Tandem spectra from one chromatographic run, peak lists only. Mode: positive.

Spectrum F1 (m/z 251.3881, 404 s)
(111.129, 0.10)
(135.033, 0.05)
(139.020, 0.10)
(141.036, 0.36)
(147.063, 0.04)
(165.093, 0.06)
(167.038, 0.05)
(173.091, 0.05)
(175.136, 0.12)
(177.045, 0.12)
(181.096, 0.25)
(189.070, 0.05)
(191.088, 0.06)
(200.981, 0.06)
(205.083, 0.77)
(206.022, 0.06)
(207.049, 0.16)
(208.061, 0.05)
(209.098, 0.60)
(219.049, 0.18)
(233.088, 1.00)
(234.091, 0.06)

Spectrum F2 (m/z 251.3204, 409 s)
(111.147, 0.08)
(139.038, 0.21)
(141.010, 0.39)
(147.109, 0.08)
(163.076, 0.06)
(165.079, 0.10)
(169.061, 0.20)
(173.144, 0.14)
(174.105, 0.06)
(175.128, 0.14)
(181.062, 0.33)
(189.108, 0.10)
(205.048, 0.53)
(206.995, 0.12)
(209.092, 0.90)
(210.093, 0.06)
(215.042, 0.08)
(219.032, 0.15)
(223.017, 0.10)
(231.065, 0.19)
(233.102, 1.00)
(234.116, 0.06)

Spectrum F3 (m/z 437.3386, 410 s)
(173.184, 0.05)
(187.078, 0.07)
(231.172, 0.05)
(331.174, 0.05)
(339.136, 0.06)
(357.185, 0.04)
(359.180, 0.21)
(360.172, 0.05)
(361.174, 0.06)
(375.221, 0.15)
(376.166, 0.05)
(399.239, 0.18)
(400.217, 0.06)
(401.198, 0.04)
(417.229, 1.00)
(418.207, 0.36)
(419.213, 0.30)
(420.226, 0.08)

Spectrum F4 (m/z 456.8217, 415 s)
(181.160, 0.19)
(225.088, 0.13)
(237.102, 0.20)
(253.137, 0.20)
(263.120, 0.14)
(279.166, 0.17)
(281.093, 0.17)
(283.163, 0.17)
(291.185, 0.15)
(301.135, 0.12)
(321.202, 0.17)
(335.125, 0.12)
(401.211, 0.36)
(402.257, 0.13)
(403.207, 0.32)
(419.235, 1.00)
(420.253, 0.33)
(421.246, 0.52)
(437.229, 0.81)
(438.275, 0.27)
(439.261, 0.83)
(440.210, 0.27)

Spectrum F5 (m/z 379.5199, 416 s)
(201.088, 0.11)
(203.031, 0.06)
(215.104, 0.32)
(217.072, 0.07)
(219.038, 0.29)
(221.096, 0.10)
(227.110, 0.08)
(229.057, 0.09)
(243.112, 0.07)
(269.139, 0.07)
(279.184, 0.07)
(297.107, 0.21)
(298.131, 0.08)
(307.120, 0.08)
(315.114, 0.08)
(325.148, 0.38)
(326.140, 0.10)
(343.167, 0.41)
(344.182, 0.09)
(360.250, 0.07)
(361.133, 1.00)
(362.119, 0.17)

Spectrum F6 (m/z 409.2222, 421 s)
(233.077, 0.23)
(362.050, 0.98)
(363.065, 0.34)
(375.240, 0.05)
(381.073, 0.20)
(382.099, 0.05)
(389.177, 0.10)
(390.227, 0.05)
(391.108, 1.00)
(392.078, 0.23)

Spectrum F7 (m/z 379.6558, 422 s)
(183.141, 0.11)
(201.059, 0.10)
(214.901, 0.16)
(219.017, 0.20)
(220.012, 0.11)
(237.096, 0.19)
(239.988, 0.15)
(253.094, 0.12)
(277.162, 0.10)
(279.117, 0.13)
(293.013, 0.11)
(297.054, 0.17)
(297.198, 0.15)
(307.043, 0.23)
(309.137, 0.14)
(325.167, 0.17)
(343.173, 0.20)
(345.019, 0.12)
(360.205, 0.46)
(361.157, 1.00)
(362.162, 0.19)
(363.201, 0.16)

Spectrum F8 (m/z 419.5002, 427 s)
(145.105, 0.08)
(187.141, 0.10)
(215.188, 0.26)
(237.109, 0.10)
(277.131, 0.10)
(279.116, 0.28)
(289.116, 0.09)
(303.196, 0.09)
(307.128, 0.16)
(319.148, 0.13)
(321.145, 0.13)
(331.151, 0.09)
(343.190, 0.10)
(349.139, 0.11)
(359.078, 0.10)
(360.232, 0.08)
(375.188, 0.16)
(383.161, 0.27)
(400.253, 0.12)
(401.210, 1.00)
(402.222, 0.29)
(403.115, 0.11)

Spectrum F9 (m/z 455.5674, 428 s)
(223.106, 0.07)
(237.143, 0.07)
(255.132, 0.14)
(263.093, 0.07)
(271.150, 0.24)
(277.062, 0.07)
(279.193, 0.08)
(281.146, 0.13)
(297.138, 0.08)
(315.157, 0.07)
(377.245, 0.11)
(385.209, 0.07)
(401.228, 0.06)
(403.241, 0.31)
(419.238, 0.21)
(420.236, 0.08)
(421.242, 1.00)
(435.226, 0.15)
(436.233, 0.14)
(437.219, 0.38)
(438.257, 0.10)
(439.241, 0.10)

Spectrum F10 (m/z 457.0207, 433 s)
(187.100, 0.06)
(223.115, 0.09)
(255.104, 0.11)
(271.145, 0.20)
(279.128, 0.12)
(281.155, 0.22)
(297.137, 0.09)
(315.111, 0.07)
(367.151, 0.09)
(377.257, 0.15)
(385.201, 0.10)
(391.237, 0.06)
(401.176, 0.08)
(403.239, 0.21)
(419.219, 0.32)
(420.247, 0.12)
(421.242, 1.00)
(422.245, 0.25)
(437.231, 0.62)
(438.212, 0.17)
(439.266, 0.57)
(440.229, 0.13)

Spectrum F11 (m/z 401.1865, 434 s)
(147.105, 0.05)
(161.174, 0.05)
(217.177, 0.05)
(253.179, 0.05)
(265.053, 0.05)
(271.059, 0.06)
(273.072, 0.07)
(285.110, 0.06)
(289.100, 0.07)
(307.220, 0.09)
(327.148, 0.06)
(335.250, 0.10)
(337.213, 0.06)
(341.144, 0.05)
(347.200, 0.14)
(353.231, 0.14)
(365.187, 0.64)
(366.257, 0.15)
(381.202, 0.19)
(382.197, 0.07)
(383.198, 1.00)
(384.157, 0.22)

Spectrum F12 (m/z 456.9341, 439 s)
(253.119, 0.08)
(255.122, 0.10)
(281.175, 0.16)
(283.142, 0.09)
(295.087, 0.12)
(297.133, 0.12)
(299.112, 0.08)
(301.140, 0.17)
(307.132, 0.10)
(321.145, 0.09)
(391.177, 0.09)
(401.193, 0.09)
(403.261, 0.12)
(409.255, 0.08)
(419.201, 0.38)
(420.219, 0.10)
(421.251, 0.60)
(422.296, 0.18)
(437.238, 1.00)
(438.232, 0.27)
(439.268, 0.47)
(440.298, 0.11)

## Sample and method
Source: Fungi
MS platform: amaZon X
Preparation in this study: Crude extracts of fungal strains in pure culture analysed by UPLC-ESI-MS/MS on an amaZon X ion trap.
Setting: root endosphere isolate
Method: UPLC-ESI-MS/MS, amaZon X
Material: crude extract of pure fungal culture
Title: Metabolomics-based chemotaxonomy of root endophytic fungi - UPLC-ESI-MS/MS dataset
